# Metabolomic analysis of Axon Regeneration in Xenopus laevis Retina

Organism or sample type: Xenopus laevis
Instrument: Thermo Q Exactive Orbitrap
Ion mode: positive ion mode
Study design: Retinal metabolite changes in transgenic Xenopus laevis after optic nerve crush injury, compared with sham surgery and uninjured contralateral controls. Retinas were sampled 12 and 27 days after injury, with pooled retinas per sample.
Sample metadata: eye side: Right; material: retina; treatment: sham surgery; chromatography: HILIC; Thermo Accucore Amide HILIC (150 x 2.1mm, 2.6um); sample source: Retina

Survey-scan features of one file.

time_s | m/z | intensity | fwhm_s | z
147 | 708.487 | 3.4e5 | 5 | 1
147 | 270.278 | 3.3e5 | 5 | -
147 | 520.331 | 3.2e5 | 16 | 1
147 | 400.304 | 2.8e5 | 5 | 1
147 | 564.357 | 2.7e5 | 5 | -
147 | 270.315 | 2.7e5 | 6 | 1
147 | 742.447 | 2.6e5 | 5 | 1
147 | 277.113 | 2.6e5 | 6 | -
147 | 350.166 | 2.6e5 | 6 | -
147 | 312.289 | 2.5e5 | 5 | -
147 | 322.134 | 2.4e5 | 14 | -
147 | 462.296 | 2.4e5 | 6 | -
147 | 641.364 | 2.1e5 | 7 | -
147 | 631.299 | 2.0e5 | 6 | -
147 | 312.361 | 2.0e5 | 5 | -
147 | 434.265 | 1.9e5 | 13 | -
147 | 255.156 | 1.9e5 | 5 | -
147 | 752.513 | 1.9e5 | 5 | 1
147 | 453.208 | 1.8e5 | 5 | -
147 | 506.323 | 1.7e5 | 5 | -
147 | 71.082 | 1.7e5 | 5 | -
147 | 280.190 | 1.6e5 | 7 | -
147 | 786.474 | 1.6e5 | 5 | -
147 | 350.325 | 1.6e5 | 12 | -
147 | 497.234 | 1.5e5 | 7 | -
147 | 516.388 | 1.5e5 | 5 | -
147 | 278.066 | 1.5e5 | 7 | -
147 | 347.130 | 1.5e5 | 18 | -
147 | 336.310 | 1.4e5 | 21 | -
147 | 272.257 | 1.4e5 | 9 | -
147 | 796.538 | 1.3e5 | 6 | -
147 | 449.286 | 1.3e5 | 6 | -
147 | 322.294 | 1.3e5 | 28 | -
147 | 217.077 | 1.3e5 | 12 | -
147 | 302.283 | 1.2e5 | 7 | -
147 | 122.071 | 1.2e5 | 7 | -
147 | 355.123 | 1.2e5 | 8 | -
147 | 481.260 | 1.2e5 | 8 | -
147 | 354.284 | 1.2e5 | 12 | -
147 | 326.253 | 1.2e5 | 7 | -
147 | 224.185 | 1.2e5 | 13 | -
147 | 340.257 | 1.1e5 | 7 | -
147 | 460.310 | 1.1e5 | 6 | -
147 | 364.341 | 1.0e5 | 19 | -
147 | 550.626 | 1.0e5 | 5 | -
147 | 108.081 | 1.0e5 | 6 | -
147 | 418.270 | 9.8e4 | 12 | -
147 | 386.237 | 9.5e4 | 5 | -
147 | 452.320 | 9.1e4 | 7 | -
147 | 340.393 | 8.8e4 | 17 | -
147 | 196.144 | 8.5e4 | 6 | -
147 | 361.145 | 8.3e4 | 7 | -
147 | 220.117 | 8.0e4 | 5 | -
147 | 560.413 | 7.3e4 | 6 | -
147 | 157.133 | 7.3e4 | 10 | -
147 | 103.131 | 7.3e4 | 22 | -
147 | 550.348 | 7.2e4 | 12 | -
147 | 123.092 | 7.2e4 | 9 | -
147 | 362.304 | 7.0e4 | 19 | -
147 | 181.169 | 6.8e4 | 6 | -
148 | 79.042 | 9.0e4 | 4 | -
149 | 100.087 | 7.7e5 | 18 | -
149 | 84.058 | 7.4e5 | 5 | -
149 | 94.053 | 1.1e5 | 10 | -
149 | 420.330 | 9.7e4 | 48 | -
150 | 101.071 | 3.4e5 | 14 | -
150 | 116.071 | 1.3e5 | 84 | -
153 | 69.045 | 1.1e6 | 17 | -
153 | 115.123 | 5.5e5 | 19 | -
153 | 284.338 | 3.6e5 | 16 | -
153 | 305.156 | 3.3e5 | 4 | -
153 | 167.154 | 3.3e5 | 8 | -
153 | 336.273 | 2.6e5 | 16 | -
153 | 428.336 | 2.4e5 | 16 | 1
153 | 320.294 | 2.1e5 | 10 | -
153 | 568.339 | 2.1e5 | 10 | 1
153 | 110.071 | 1.9e5 | 14 | -
153 | 489.360 | 1.8e5 | 15 | -
153 | 285.209 | 1.5e5 | 16 | -
153 | 374.340 | 1.5e5 | 10 | -
153 | 295.087 | 1.2e5 | 15 | -
153 | 511.084 | 1.1e5 | 12 | -
153 | 309.245 | 1.0e5 | 21 | -
153 | 378.356 | 9.5e4 | 13 | -
153 | 208.169 | 8.6e4 | 13 | -
153 | 699.593 | 8.4e4 | 15 | -
153 | 526.291 | 8.4e4 | 21 | -
153 | 587.272 | 8.1e4 | 6 | -
153 | 342.211 | 7.4e4 | 17 | -
153 | 257.266 | 7.3e4 | 12 | -
153 | 299.268 | 6.7e4 | 19 | -
154 | 106.053 | 9.0e4 | 128 | -
156 | 102.128 | 1.1e6 | 16 | -
156 | 84.058 | 7.7e5 | 10 | -
156 | 96.064 | 7.0e5 | 21 | -
156 | 71.024 | 5.8e5 | 69 | -
156 | 284.323 | 3.8e5 | 16 | -
156 | 149.082 | 2.7e5 | 12 | -
156 | 143.081 | 1.7e5 | 39 | -
156 | 79.042 | 1.3e5 | 138 | -
156 | 493.312 | 1.1e5 | 6 | -
156 | 85.067 | 8.9e4 | 130 | -
156 | 675.325 | 8.1e4 | 6 | -
156 | 286.331 | 7.3e4 | 10 | -
158 | 283.318 | 1.0e5 | 9 | -
159 | 77.071 | 1.1e5 | 62 | -
159 | 220.205 | 9.9e4 | 37 | -
160 | 138.122 | 3.1e5 | 26 | -
160 | 122.081 | 2.1e5 | 26 | -
160 | 79.030 | 1.9e5 | 137 | -
161 | 100.039 | 2.8e5 | 21 | -
162 | 67.030 | 1.3e5 | 136 | -
162 | 108.068 | 9.8e4 | 79 | -
162 | 238.200 | 6.6e4 | 15 | -
165 | 83.056 | 2.7e5 | 8 | -
167 | 102.128 | 7.7e5 | 82 | -
167 | 284.322 | 3.8e5 | 9 | -
167 | 284.324 | 2.8e5 | 13 | -
167 | 284.341 | 1.5e5 | 8 | -
167 | 752.513 | 1.3e5 | 9 | -
167 | 99.055 | 1.2e5 | 46 | -
167 | 160.133 | 1.1e5 | 9 | -
167 | 136.061 | 8.1e4 | 73 | -
168 | 84.058 | 6.9e5 | 9 | 1
168 | 136.050 | 3.9e5 | 144 | 1
168 | 114.066 | 2.2e5 | 49 | -
170 | 69.045 | 9.2e5 | 39 | -
170 | 88.112 | 8.7e5 | 5 | -
170 | 132.102 | 8.2e5 | 8 | 1
170 | 282.315 | 6.8e5 | 5 | -
170 | 233.200 | 4.7e5 | 7 | 1
170 | 318.278 | 3.3e5 | 8 | -
170 | 203.175 | 3.1e5 | 6 | -
170 | 312.288 | 3.0e5 | 7 | -
170 | 217.104 | 2.8e5 | 8 | -
170 | 296.294 | 2.5e5 | 6 | -
170 | 285.327 | 2.5e5 | 5 | -
170 | 305.156 | 2.4e5 | 5 | -
170 | 270.278 | 2.3e5 | 6 | -
170 | 119.118 | 2.3e5 | 6 | -
170 | 353.144 | 2.1e5 | 5 | -
170 | 263.088 | 2.0e5 | 5 | -
170 | 155.154 | 1.7e5 | 7 | -
170 | 347.313 | 1.6e5 | 8 | -
170 | 349.182 | 1.5e5 | 8 | -
170 | 332.270 | 1.5e5 | 7 | -
170 | 374.340 | 1.2e5 | 9 | -
170 | 124.087 | 1.1e5 | 47 | -
170 | 331.208 | 1.1e5 | 7 | -
170 | 91.054 | 1.1e5 | 8 | -
170 | 242.247 | 9.9e4 | 5 | -
170 | 369.427 | 9.6e4 | 10 | -
170 | 326.252 | 9.3e4 | 9 | -
170 | 294.226 | 9.3e4 | 15 | -
170 | 349.328 | 9.2e4 | 8 | -
170 | 186.185 | 8.7e4 | 10 | -
170 | 108.057 | 8.6e4 | 8 | -
170 | 300.316 | 8.5e4 | 8 | -
170 | 393.208 | 7.8e4 | 7 | -
170 | 214.216 | 7.4e4 | 12 | -
170 | 330.314 | 7.3e4 | 7 | -
170 | 384.346 | 7.3e4 | 31 | -
170 | 302.283 | 7.2e4 | 8 | -
171 | 196.205 | 2.5e5 | 7 | -
173 | 86.024 | 1.0e5 | 51 | -
176 | 210.133 | 1.3e6 | 13 | -
179 | 333.333 | 1.1e6 | 4 | -
179 | 139.123 | 9.0e5 | 4 | 1
179 | 258.278 | 6.6e5 | 26 | 1
179 | 233.200 | 5.8e5 | 4 | -
179 | 193.133 | 4.5e5 | 15 | -
179 | 282.315 | 3.9e5 | 4 | -
179 | 312.216 | 3.4e5 | 4 | -
179 | 284.337 | 3.1e5 | 4 | -
179 | 312.288 | 2.9e5 | 4 | -
179 | 230.247 | 2.6e5 | 15 | -
179 | 334.286 | 2.3e5 | 4 | -
179 | 320.293 | 2.3e5 | 4 | -
179 | 233.174 | 2.3e5 | 35 | -
179 | 167.154 | 2.1e5 | 4 | -
179 | 326.377 | 1.9e5 | 6 | -
179 | 305.156 | 1.9e5 | 4 | -
179 | 203.175 | 1.8e5 | 7 | -
179 | 263.088 | 1.7e5 | 4 | -
179 | 353.144 | 1.7e5 | 4 | -
179 | 261.130 | 1.6e5 | 14 | -
179 | 144.138 | 1.5e5 | 14 | -
179 | 183.162 | 1.4e5 | 9 | -
179 | 286.292 | 1.4e5 | 15 | -
179 | 229.271 | 1.3e5 | 4 | -
179 | 440.266 | 1.3e5 | 46 | -
179 | 608.383 | 1.3e5 | 4 | -
179 | 251.204 | 1.3e5 | 6 | -
179 | 345.230 | 1.2e5 | 4 | -
179 | 372.258 | 1.2e5 | 10 | -
179 | 160.133 | 1.2e5 | 5 | -
179 | 180.174 | 1.2e5 | 16 | -
179 | 200.237 | 1.1e5 | 7 | -
179 | 228.231 | 1.1e5 | 9 | -
179 | 130.086 | 1.0e5 | 114 | -
179 | 172.169 | 1.0e5 | 19 | -
179 | 113.071 | 9.3e4 | 47 | -
179 | 107.060 | 9.3e4 | 60 | -
179 | 369.382 | 8.9e4 | 22 | -
179 | 183.149 | 7.1e4 | 15 | -
179 | 336.283 | 6.7e4 | 13 | -
180 | 96.056 | 3.4e5 | 60 | -
180 | 120.055 | 3.1e5 | 86 | -
180 | 100.087 | 3.0e5 | 13 | -
180 | 73.076 | 3.0e5 | 10 | -
180 | 128.118 | 1.7e5 | 10 | -
180 | 169.144 | 1.6e5 | 6 | -
180 | 142.133 | 8.5e4 | 9 | -
182 | 83.068 | 1.1e5 | 8 | -
184 | 138.066 | 1.5e6 | 62 | 1
184 | 457.292 | 7.7e4 | 15 | -
185 | 84.058 | 6.1e5 | 6 | -
186 | 83.056 | 2.3e5 | 6 | -
193 | 146.117 | 1.2e6 | 5 | -
193 | 105.110 | 3.0e5 | 5 | -
193 | 282.315 | 1.8e5 | 5 | -
193 | 305.156 | 1.2e5 | 5 | -
193 | 108.057 | 1.1e5 | 10 | -
194 | 130.159 | 8.6e5 | 6 | 1
194 | 271.273 | 8.3e5 | 6 | 1
194 | 299.305 | 7.8e5 | 6 | 1
194 | 285.289 | 6.5e5 | 6 | -
194 | 313.320 | 5.7e5 | 6 | 1
194 | 314.304 | 5.5e5 | 6 | 1
194 | 155.117 | 5.1e5 | 16 | -
194 | 195.149 | 3.4e5 | 16 | 1
194 | 378.197 | 3.1e5 | 6 | 1
194 | 101.107 | 2.2e5 | 58 | -
194 | 316.320 | 2.2e5 | 6 | -
194 | 286.309 | 1.7e5 | 6 | -
194 | 153.138 | 1.7e5 | 12 | -
194 | 302.287 | 1.6e5 | 10 | -
194 | 272.257 | 1.6e5 | 6 | -
194 | 171.149 | 1.2e5 | 6 | -
194 | 284.323 | 1.2e5 | 26 | -
194 | 353.144 | 1.1e5 | 5 | -
194 | 252.019 | 9.7e4 | 5 | -
194 | 239.148 | 9.1e4 | 6 | -
194 | 191.154 | 7.4e4 | 6 | -
194 | 286.273 | 7.3e4 | 10 | -
195 | 250.200 | 6.5e5 | 144 | -
195 | 222.169 | 5.9e5 | 38 | 1
195 | 212.200 | 9.0e4 | 9 | -
195 | 205.143 | 8.0e4 | 85 | -
198 | 83.057 | 2.3e5 | 5 | -
199 | 83.053 | 9.4e4 | 8 | -
200 | 105.110 | 3.4e5 | 4 | -
200 | 353.144 | 1.1e5 | 5 | -
201 | 83.068 | 1.5e5 | 12 | -
201 | 305.156 | 9.5e4 | 8 | -
201 | 578.903 | 8.9e4 | 3 | -
201 | 200.164 | 7.1e4 | 8 | -
202 | 84.081 | 2.3e5 | 67 | -
203 | 72.081 | 7.5e5 | 87 | -
203 | 211.136 | 7.4e5 | 7 | -
203 | 91.113 | 6.6e5 | 50 | -
203 | 80.050 | 3.9e5 | 97 | -
203 | 94.065 | 3.4e5 | 54 | -
204 | 164.091 | 1.3e5 | 77 | -
205 | 97.076 | 6.8e5 | 30 | -
209 | 83.069 | 1.1e5 | 9 | -
210 | 357.346 | 6.8e4 | 37 | -
211 | 69.045 | 3.7e5 | 8 | -
211 | 83.059 | 2.5e5 | 7 | -
212 | 83.061 | 1.3e6 | 4 | -
212 | 83.062 | 5.4e5 | 4 | -
212 | 83.056 | 2.5e5 | 6 | -
212 | 83.063 | 1.8e5 | 8 | -
213 | 138.066 | 1.5e6 | 84 | -
215 | 100.114 | 8.9e4 | 21 | -
216 | 83.053 | 1.0e5 | 7 | -
217 | 330.318 | 1.0e6 | 20 | 1
217 | 158.153 | 7.0e5 | 24 | -
217 | 124.082 | 3.3e5 | 72 | -
217 | 210.159 | 1.4e5 | 20 | -
217 | 278.066 | 1.2e5 | 16 | -
217 | 284.322 | 9.7e4 | 8 | -
217 | 348.325 | 8.9e4 | 15 | -
217 | 252.019 | 8.5e4 | 20 | -
217 | 240.231 | 8.0e4 | 13 | -
218 | 84.058 | 5.8e5 | 10 | 1
218 | 71.024 | 3.9e5 | 37 | -
218 | 101.071 | 3.1e5 | 69 | -
218 | 77.071 | 9.8e4 | 19 | -
220 | 90.092 | 4.4e5 | 90 | -
221 | 146.117 | 9.6e5 | 8 | 1
221 | 88.112 | 5.4e5 | 10 | -
221 | 69.045 | 4.5e5 | 12 | -
221 | 124.112 | 1.7e5 | 113 | -
221 | 98.097 | 1.4e5 | 102 | -
221 | 83.053 | 1.4e5 | 12 | -
221 | 305.156 | 1.3e5 | 13 | -
221 | 319.294 | 1.3e5 | 8 | -
221 | 346.309 | 1.2e5 | 13 | -
221 | 108.057 | 1.1e5 | 12 | -
221 | 353.144 | 1.1e5 | 12 | -
221 | 203.175 | 9.4e4 | 13 | -
221 | 197.164 | 7.4e4 | 16 | -
221 | 396.207 | 7.2e4 | 15 | -
221 | 302.281 | 6.8e4 | 13 | -
221 | 119.118 | 6.7e4 | 18 | -
221 | 158.081 | 6.7e4 | 10 | -
222 | 143.117 | 4.4e5 | 15 | 1
222 | 83.056 | 2.5e5 | 4 | -
222 | 488.356 | 2.2e5 | 13 | -
222 | 153.138 | 2.2e5 | 13 | -
222 | 105.110 | 2.0e5 | 13 | -
222 | 74.098 | 1.4e5 | 10 | -
222 | 335.245 | 9.7e4 | 20 | -
222 | 533.386 | 8.0e4 | 23 | -
222 | 330.299 | 7.8e4 | 13 | -
222 | 83.041 | 7.8e4 | 6 | -
223 | 568.338 | 1.3e5 | 27 | -
223 | 152.107 | 8.4e4 | 20 | -
224 | 94.053 | 1.0e5 | 131 | -
226 | 254.159 | 8.0e5 | 23 | 1
226 | 158.153 | 7.5e5 | 8 | -
226 | 127.123 | 3.3e5 | 15 | -
226 | 202.179 | 2.3e5 | 22 | -
226 | 99.092 | 2.1e5 | 16 | -
226 | 87.056 | 2.0e5 | 110 | -
226 | 320.288 | 1.7e5 | 8 | -
226 | 130.122 | 1.6e5 | 28 | -
226 | 166.122 | 1.6e5 | 14 | -
226 | 178.122 | 1.2e5 | 17 | -
226 | 255.156 | 1.2e5 | 21 | -
226 | 261.130 | 1.2e5 | 13 | -
226 | 343.294 | 1.1e5 | 14 | -
226 | 313.197 | 1.1e5 | 12 | -
226 | 226.128 | 9.7e4 | 8 | -
226 | 183.162 | 9.3e4 | 16 | -
226 | 345.310 | 8.7e4 | 5 | -
226 | 165.138 | 7.5e4 | 26 | -
226 | 182.081 | 7.3e4 | 15 | -
226 | 163.122 | 6.9e4 | 16 | -
226 | 177.138 | 6.9e4 | 17 | -
226 | 184.144 | 6.7e4 | 19 | -
227 | 427.244 | 7.7e4 | 21 | -
228 | 81.046 | 9.9e4 | 8 | -
229 | 101.116 | 4.1e5 | 18 | -
231 | 153.090 | 1.0e6 | 9 | -
231 | 155.087 | 3.2e5 | 10 | -
235 | 83.056 | 2.3e5 | 5 | -
237 | 337.145 | 1.4e6 | 13 | 1
237 | 119.126 | 9.8e5 | 39 | -
237 | 155.087 | 8.4e5 | 13 | -
237 | 100.087 | 7.7e5 | 24 | -
237 | 85.076 | 2.7e5 | 21 | -
237 | 182.128 | 2.5e5 | 21 | -
237 | 212.152 | 2.4e5 | 6 | -
237 | 176.139 | 2.3e5 | 4 | -
237 | 170.128 | 1.5e5 | 39 | -
237 | 317.279 | 1.0e5 | 8 | -
237 | 315.263 | 9.8e4 | 21 | -
237 | 214.149 | 8.2e4 | 6 | -
237 | 114.104 | 8.1e4 | 9 | -
237 | 118.125 | 8.0e4 | 13 | -
237 | 180.109 | 7.6e4 | 12 | -
238 | 84.058 | 5.8e5 | 8 | 1
238 | 77.071 | 1.0e5 | 7 | -
239 | 210.137 | 8.1e4 | 20 | -
240 | 72.081 | 7.4e5 | 14 | 1
240 | 90.092 | 5.0e5 | 7 | -
240 | 94.065 | 1.7e5 | 37 | -
240 | 70.066 | 1.1e5 | 88 | -
240 | 119.144 | 1.0e5 | 51 | -
241 | 91.113 | 7.6e5 | 60 | -
243 | 232.115 | 3.2e5 | 41 | -
243 | 210.128 | 8.9e4 | 23 | -
243 | 83.081 | 7.3e4 | 9 | -
244 | 83.057 | 2.2e5 | 7 | -
244 | 154.093 | 1.2e5 | 25 | -
246 | 222.169 | 5.4e5 | 57 | -
246 | 83.056 | 2.1e5 | 6 | -
246 | 160.096 | 1.6e5 | 38 | -
246 | 132.080 | 1.3e5 | 106 | -
246 | 112.076 | 1.3e5 | 82 | -
246 | 110.096 | 9.9e4 | 37 | -
246 | 104.071 | 9.6e4 | 140 | -
246 | 136.075 | 6.7e4 | 91 | -
247 | 84.081 | 2.1e5 | 49 | -
247 | 178.107 | 1.4e5 | 28 | -
247 | 176.091 | 1.1e5 | 45 | -
248 | 141.102 | 4.0e5 | 43 | -
248 | 210.138 | 7.9e4 | 22 | -
248 | 113.109 | 7.3e4 | 21 | -
249 | 155.087 | 7.8e5 | 12 | 1
249 | 117.113 | 6.5e5 | 23 | -
249 | 168.126 | 6.1e5 | 13 | 1
249 | 168.113 | 4.4e5 | 44 | -
249 | 160.133 | 2.2e5 | 17 | -
249 | 333.333 | 1.3e5 | 16 | -
249 | 224.175 | 1.3e5 | 19 | -
249 | 158.117 | 1.1e5 | 36 | -
249 | 176.139 | 9.9e4 | 8 | -
